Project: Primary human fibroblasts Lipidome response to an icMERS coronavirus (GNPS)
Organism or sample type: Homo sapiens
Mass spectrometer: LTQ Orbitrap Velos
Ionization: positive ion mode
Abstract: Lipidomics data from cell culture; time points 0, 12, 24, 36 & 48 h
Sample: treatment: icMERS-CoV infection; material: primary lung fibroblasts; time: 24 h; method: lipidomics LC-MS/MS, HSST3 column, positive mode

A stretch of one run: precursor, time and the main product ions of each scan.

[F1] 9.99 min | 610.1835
- >40%: 355.069
- 10-40%: 149.044, 221.084, 239.094, 281.051, 285.009, 299.061, 400.983
- <10%: 167.055, 225.042, 266.998, 344.975, 415.035, 418.994, 489.054

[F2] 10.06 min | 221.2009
- >40%: 203.190
- 10-40%: 161.121, 165.156, 179.177, 193.200
- <10%: 119.122, 121.161, 133.140, 137.043, 149.166, 151.160, 175.213, 204.229

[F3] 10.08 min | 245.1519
- >40%: 187.153, 203.208, 217.147, 227.139
- 10-40%: 123.038, 149.067, 161.153, 173.223, 175.178, 189.145, 199.216, 201.183, 213.161
- <10%: 121.122, 135.122, 159.201, 171.120, 228.040

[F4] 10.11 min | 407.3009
- >40%: 390.319
- 10-40%: 389.272
- <10%: 304.200, 305.184, 306.214, 307.214, 347.215, 349.269, 376.330, 391.050

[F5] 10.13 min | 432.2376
- >40%: 387.210, 415.367, 432.239
- 10-40%: 320.950, 322.926, 414.269
- <10%: 208.973, 211.045, 267.190, 318.945, 320.097, 321.947, 344.041, 348.297, 369.244, 372.151, 397.349, 400.302

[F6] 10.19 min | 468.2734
- >40%: 384.227, 410.219
- 10-40%: 97.064, 100.064, 123.116, 133.017, 162.137, 226.180, 337.233
- <10%: 95.884, 124.047, 151.922

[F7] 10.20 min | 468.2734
- >40%: 410.369, 450.350, 451.409
- 10-40%: 380.357, 394.328, 407.389, 408.337, 419.411, 423.664, 432.415, 433.348, 436.276, 449.463, 459.687
- <10%: 384.315, 392.427, 409.234, 415.485

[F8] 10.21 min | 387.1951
- >40%: 331.130
- 10-40%: 105.070, 175.015, 387.192
- <10%: 231.077, 275.067

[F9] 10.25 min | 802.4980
- >40%: 617.652, 784.417
- 10-40%: 371.294, 424.184, 433.331, 520.427, 536.372, 587.373, 603.582, 614.575, 661.535, 689.719, 704.430, 715.536, 717.671, 767.643, 785.383, 794.200

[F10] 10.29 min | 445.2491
- >40%: 429.216
- 10-40%: 427.330, 428.311
- <10%: 230.242, 255.170, 341.076, 371.336, 385.351, 387.364, 399.313, 413.309, 426.405

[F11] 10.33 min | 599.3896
- >40%: 184.159, 216.105, 298.204, 499.357
- 10-40%: 302.186, 385.328, 467.409
- <10%: 159.031, 166.179, 242.232, 298.976, 416.260, 459.314, 499.985, 541.379, 542.880, 581.451

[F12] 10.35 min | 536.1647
- >40%: 149.044, 281.050, 299.061, 415.035
- 10-40%: 167.055, 221.084, 223.063, 344.975, 359.028
- <10%: 147.065, 225.042, 239.094, 326.964, 341.017, 355.068, 503.105

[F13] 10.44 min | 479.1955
- >40%: 423.179
- 10-40%: 447.214
- <10%: 102.085, 367.105, 369.201, 392.270, 424.129, 440.378, 444.296, 461.306

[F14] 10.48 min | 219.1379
- >40%: 201.110
- 10-40%: 135.138, 149.038, 161.195, 163.187, 177.056, 191.188
- <10%: 97.028, 109.135, 123.133, 137.057, 145.160, 159.055, 173.119, 175.162, 178.028, 192.221, 202.004

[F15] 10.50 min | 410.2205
- >40%: 392.348
- 10-40%: 140.077, 364.353, 374.369, 375.309, 378.327, 391.465, 393.295
- <10%: 156.144, 309.282, 310.302, 319.177, 326.186, 336.273, 347.241, 350.277, 351.272, 352.342

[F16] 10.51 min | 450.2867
- >40%: 377.262, 450.290
- 10-40%: 209.117, 376.258, 392.252, 394.115
- <10%: 109.136, 137.007, 164.106, 219.136, 234.273, 261.137, 264.208, 311.866, 374.733, 397.662

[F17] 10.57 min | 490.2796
- >40%: 472.507, 473.376
- 10-40%: 388.454, 432.467, 454.474, 455.429, 458.473, 481.489
- <10%: 123.089, 325.296, 329.298, 389.321, 402.219, 413.281, 414.409, 427.331, 430.347, 459.304

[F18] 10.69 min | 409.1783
- >40%: 391.300
- 10-40%: 140.059, 307.219, 349.228, 351.279, 363.235, 373.309, 377.304, 390.274, 392.267
- <10%: 293.326, 306.254, 308.266, 309.222, 321.350, 335.333, 365.297, 374.339

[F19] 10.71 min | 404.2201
- >40%: 376.259
- 10-40%: 251.161, 292.201
- <10%: 116.052, 149.059, 154.122, 233.116, 252.165, 302.185, 320.160, 320.196, 332.159, 333.239, 334.241, 386.241

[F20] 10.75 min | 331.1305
- >40%: 175.001, 275.129, 313.206
- 10-40%: 231.130
- <10%: 83.048, 149.124, 181.037, 209.144, 227.160, 247.157, 252.999, 271.301, 273.260, 285.261, 295.305, 299.221, 300.956, 314.217

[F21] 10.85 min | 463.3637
- >40%: 376.259, 407.100
- 10-40%: 275.007, 351.038
- <10%: 123.080, 147.116, 203.227, 221.151, 225.771, 238.065, 268.993, 394.741, 430.252, 460.737, 463.359

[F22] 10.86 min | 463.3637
- >40%: 376.286, 407.146
- 10-40%: 445.381, 446.176
- <10%: 390.345, 403.303, 405.313, 431.296, 454.763

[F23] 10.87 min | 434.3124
- >40%: 376.258
- 10-40%: 98.984, 308.194, 333.138, 434.314
- <10%: 106.104, 106.887, 115.075, 129.091, 156.119, 165.101, 232.109, 277.190, 350.241, 374.241, 388.195, 389.197, 416.288

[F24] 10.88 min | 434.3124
- >40%: 322.997, 376.289, 389.245, 392.369, 416.280, 417.378, 434.317
- 10-40%: 320.920, 322.122, 323.999, 325.043, 334.832, 371.240, 374.266, 375.380, 388.262, 402.327, 425.813

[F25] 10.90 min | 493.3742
- >40%: 102.130, 392.311
- 10-40%: 380.328, 381.397, 475.437, 476.386, 493.370
- <10%: 118.117, 261.247, 338.408, 363.307, 393.428, 417.442, 433.219, 435.475, 457.461, 461.303, 484.656

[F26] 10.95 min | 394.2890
- >40%: 309.199, 310.202, 376.249
- 10-40%: 308.196
- <10%: 208.116, 374.241

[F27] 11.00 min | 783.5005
- >40%: 392.278
- 10-40%: 751.556, 765.388
- <10%: 308.311, 374.328, 393.271, 563.393, 589.386, 593.579, 598.660, 653.510, 723.531, 724.588, 735.291, 753.414, 759.326, 761.549, 766.234

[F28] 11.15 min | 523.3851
- >40%: 132.067
- 10-40%: 392.327, 436.360, 463.369, 465.452, 505.267
- <10%: 351.171, 393.261, 394.363, 421.300, 447.390, 449.364, 478.957, 487.388, 491.299, 506.340

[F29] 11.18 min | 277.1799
- >40%: 221.108
- 10-40%: 155.074, 259.152
- <10%: 165.031, 193.110, 203.121, 231.166, 249.169

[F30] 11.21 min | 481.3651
- >40%: 96.875, 115.988, 119.049, 193.061, 195.991, 261.130, 425.135

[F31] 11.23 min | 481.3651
- >40%: 393.298, 394.282
- 10-40%: 392.228, 463.335
- <10%: 421.302, 424.186, 425.223, 437.291, 449.342, 462.453

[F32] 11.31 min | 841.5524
- >40%: 656.662
- 10-40%: 655.766, 806.642, 823.563, 824.536
- <10%: 425.231, 447.108, 450.073, 575.306, 587.160, 634.831, 655.046, 674.441, 753.557, 754.633, 769.126, 783.548, 809.640

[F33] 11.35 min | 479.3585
- >40%: 308.196, 392.253
- 10-40%: 374.243
- <10%: 193.063, 331.112, 402.237, 423.135, 460.737

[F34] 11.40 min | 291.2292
- >40%: 221.150
- 10-40%: 291.228
- <10%: 151.072, 207.136

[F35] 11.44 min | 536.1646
- >40%: 149.044, 281.050, 299.061, 415.035
- 10-40%: 167.055, 221.083, 223.063, 344.975, 359.027
- <10%: 144.138, 147.065, 225.042, 239.094, 326.964, 341.017, 412.098, 468.162, 503.104

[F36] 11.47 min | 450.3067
- >40%: 308.196, 392.253
- 10-40%: 374.242
- <10%: 321.859, 413.111, 450.306

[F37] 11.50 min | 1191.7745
- >40%: 519.448, 856.615, 1104.870, 1173.778
- 10-40%: 420.217, 521.445, 562.257, 615.757, 742.185, 753.408, 865.530, 909.548, 925.695, 1021.817, 1043.135, 1138.054, 1172.545, 1175.023

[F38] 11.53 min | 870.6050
- >40%: 685.769, 783.750, 803.805, 821.597, 835.520, 852.665, 861.944
- 10-40%: 683.755, 772.501, 786.264, 796.764, 803.046, 806.025, 810.576, 817.628, 838.521, 840.149, 853.682

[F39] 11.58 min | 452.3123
- >40%: 393.269
- 10-40%: 392.291, 394.258
- <10%: 406.350, 434.336, 435.254, 443.326

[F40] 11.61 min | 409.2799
- >40%: 391.329, 392.336
- <10%: 265.185, 274.072, 293.185, 305.284, 311.296, 325.311, 339.229, 349.351, 355.312, 363.353, 374.383, 393.253

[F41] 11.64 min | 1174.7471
- >40%: 356.079, 1087.770, 1156.725
- 10-40%: 502.722, 521.349, 588.524, 806.235, 862.583, 869.724, 879.863, 911.344, 1049.874, 1069.908, 1107.651, 1142.701, 1157.468
- <10%: 463.700, 1114.777

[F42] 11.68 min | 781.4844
- >40%: 390.391, 749.418, 763.527, 764.470
- 10-40%: 383.135, 389.756, 392.345, 605.466, 613.105, 717.432, 721.785, 722.760, 723.638, 737.470, 745.391, 751.648, 773.011, 773.839

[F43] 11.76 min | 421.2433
- >40%: 319.165
- 10-40%: 337.149, 376.287
- <10%: 320.181, 375.285, 403.277, 404.343

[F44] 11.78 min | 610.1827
- >40%: 149.044, 221.084, 285.009, 299.061, 355.069
- 10-40%: 167.055, 239.094, 266.998, 281.051, 344.976, 400.984, 418.994
- <10%: 147.065, 225.042, 268.978, 326.965, 359.028, 415.036

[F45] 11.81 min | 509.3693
- >40%: 118.122, 175.947, 490.944
- 10-40%: 115.038, 131.060, 185.081, 193.122, 198.996, 221.114, 223.130, 224.136, 242.932, 345.013, 347.221, 377.231, 409.958, 426.984, 462.939

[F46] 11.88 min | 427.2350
- >40%: 140.107
- 10-40%: 101.059, 111.044, 129.054, 149.023, 185.117, 193.049, 217.085, 341.064, 359.075, 427.236
- <10%: 123.041, 139.111, 149.059, 203.127, 255.120, 295.150, 353.195

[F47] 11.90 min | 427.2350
- >40%: 269.250, 315.328, 409.336
- 10-40%: 140.110, 185.162, 287.259, 297.325, 339.337, 341.131, 367.378, 381.348, 391.314, 395.311, 410.371
- <10%: 129.085, 295.315, 353.349, 369.255

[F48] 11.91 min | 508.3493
- >40%: 135.080, 223.132
- 10-40%: 116.107, 116.143, 173.096, 175.947, 242.932, 309.206, 345.012, 426.979, 489.947, 490.943
- <10%: 117.148, 147.967, 267.328, 291.193, 353.955, 395.254

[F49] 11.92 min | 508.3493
- >40%: 491.332
- 10-40%: 223.119, 490.394
- <10%: 421.379, 450.363, 476.364, 492.166

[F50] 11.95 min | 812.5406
- >40%: 627.593, 725.582
- 10-40%: 207.897, 605.654, 714.664
- <10%: 454.260, 794.754, 795.578

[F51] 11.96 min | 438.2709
- >40%: 338.231, 393.256
- 10-40%: 298.200, 308.197, 309.199, 375.247
- <10%: 96.080, 97.084, 123.116, 291.195, 337.183, 392.252

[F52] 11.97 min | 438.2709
- >40%: 421.238
- 10-40%: 338.287, 393.321
- <10%: 298.239, 392.323, 421.849

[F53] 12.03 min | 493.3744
- >40%: 102.116, 392.324, 475.338, 476.280
- 10-40%: 381.307, 417.420, 433.289, 435.329, 461.423, 493.370
- <10%: 273.175, 399.407, 419.435, 437.351, 447.675, 448.391, 458.550, 484.841

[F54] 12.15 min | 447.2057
- >40%: 353.187, 447.204
- 10-40%: 391.142
- <10%: 161.072, 165.031, 241.062, 297.125, 335.080

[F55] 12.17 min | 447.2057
- >40%: 353.226, 391.167
- 10-40%: 429.339, 431.153
- <10%: 289.168, 297.209, 335.197, 387.228, 389.324, 403.335, 415.383, 430.529

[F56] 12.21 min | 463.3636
- >40%: 376.284, 445.269, 446.191
- 10-40%: 351.301, 390.332, 403.237, 405.329, 431.265
- <10%: 333.281, 349.320, 361.391, 373.309, 375.306, 377.132, 399.374, 407.305, 427.349, 454.758

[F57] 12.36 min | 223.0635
- >40%: 205.128, 206.992
- 10-40%: 177.028
- <10%: 113.038, 123.080, 137.142, 139.115, 147.060, 149.083, 151.191, 153.073, 163.111, 165.166, 167.175, 181.144, 187.173, 195.177, 208.972

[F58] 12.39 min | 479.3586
- >40%: 392.282
- 10-40%: 367.286
- <10%: 325.301, 419.294, 421.306, 447.289, 461.363

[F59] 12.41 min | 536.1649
- >40%: 149.044, 281.050, 299.061, 415.035
- 10-40%: 167.055, 221.083, 223.063, 344.975, 359.027
- <10%: 147.065, 225.042, 239.094, 326.964, 341.017, 355.069, 503.105

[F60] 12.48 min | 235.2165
- >40%: 217.118
- 10-40%: 135.071, 179.111
- <10%: 113.027, 118.087, 121.077, 123.087, 137.146, 149.178, 151.103, 161.110, 163.143, 165.137, 175.157, 177.098, 189.162, 193.217, 207.174

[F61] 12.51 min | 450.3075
- >40%: 308.196, 366.238, 392.253
- 10-40%: 348.227, 374.243, 432.281
- <10%: 102.091, 102.127, 106.888, 123.116, 140.143, 170.141, 239.106, 260.993, 265.154, 306.181, 390.236, 408.250

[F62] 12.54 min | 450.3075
- >40%: 392.322, 432.360
- 10-40%: 348.351
- <10%: 315.241, 338.293, 366.371, 377.396, 387.398, 390.327, 393.379, 394.161, 401.374, 404.265, 408.302, 414.409, 418.406, 431.345, 433.417

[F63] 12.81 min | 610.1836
- >40%: 355.069
- 10-40%: 149.044, 221.083, 239.094, 281.050, 285.009, 299.061, 400.984
- <10%: 167.055, 225.042, 266.998, 344.975, 415.035, 418.994, 489.054

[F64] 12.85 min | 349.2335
- >40%: 331.309
- 10-40%: 149.070, 199.178, 291.283, 313.344, 332.303
- <10%: 123.135, 177.203, 181.132, 191.144, 233.210, 247.247, 261.316, 289.224, 293.243, 303.330, 307.335, 317.346

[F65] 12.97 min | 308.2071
- >40%: 207.121, 224.232, 290.215, 291.124
- 10-40%: 252.242, 262.289, 272.298, 276.227, 280.333, 299.093
- <10%: 140.147, 187.144, 192.208, 194.225, 205.972, 248.269, 266.251, 289.339

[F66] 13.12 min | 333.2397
- >40%: 315.215
- 10-40%: 149.077, 255.114, 273.181, 287.235
- <10%: 205.146, 211.156, 221.183, 231.208, 245.209, 263.227, 275.299, 277.288, 291.315, 297.234, 301.261, 305.269, 316.261

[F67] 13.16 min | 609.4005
- >40%: 355.102, 601.029
- 10-40%: 592.583
- <10%: 227.201, 281.036, 371.296, 549.262, 577.347, 591.567

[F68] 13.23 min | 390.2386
- >40%: 306.182
- 10-40%: 307.127
- <10%: 223.112, 362.256, 372.347

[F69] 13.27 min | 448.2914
- >40%: 390.291
- 10-40%: 364.376, 430.330
- <10%: 389.442, 390.985, 392.285, 416.216, 431.372, 432.241

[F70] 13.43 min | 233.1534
- >40%: 149.188, 163.178, 215.272
- 10-40%: 109.082, 151.177, 175.166
- <10%: 119.093, 123.161, 137.964, 147.187, 161.186, 171.145, 187.996, 190.220, 216.063

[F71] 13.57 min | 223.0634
- >40%: 207.012
- 10-40%: 205.131
- <10%: 139.117, 147.192, 149.057, 163.115, 165.136, 166.099, 167.067, 177.074, 208.946

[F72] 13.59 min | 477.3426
- >40%: 390.257
- 10-40%: 459.366, 460.284, 469.017
- <10%: 365.297, 376.371, 391.216, 403.315, 417.210, 419.495, 421.328, 445.315, 468.294

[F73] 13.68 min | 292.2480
- >40%: 113.048, 131.074, 274.288
- 10-40%: 169.145, 170.194, 275.244, 292.248
- <10%: 83.051, 95.035, 135.109, 141.033, 145.145, 151.198, 222.255, 233.245, 246.244, 250.293, 264.330

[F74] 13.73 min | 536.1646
- >40%: 149.044, 281.050, 299.061
- 10-40%: 167.055, 221.083, 223.063, 344.975, 359.027, 415.035
- <10%: 147.065, 225.042, 239.094, 326.964, 341.017, 355.068
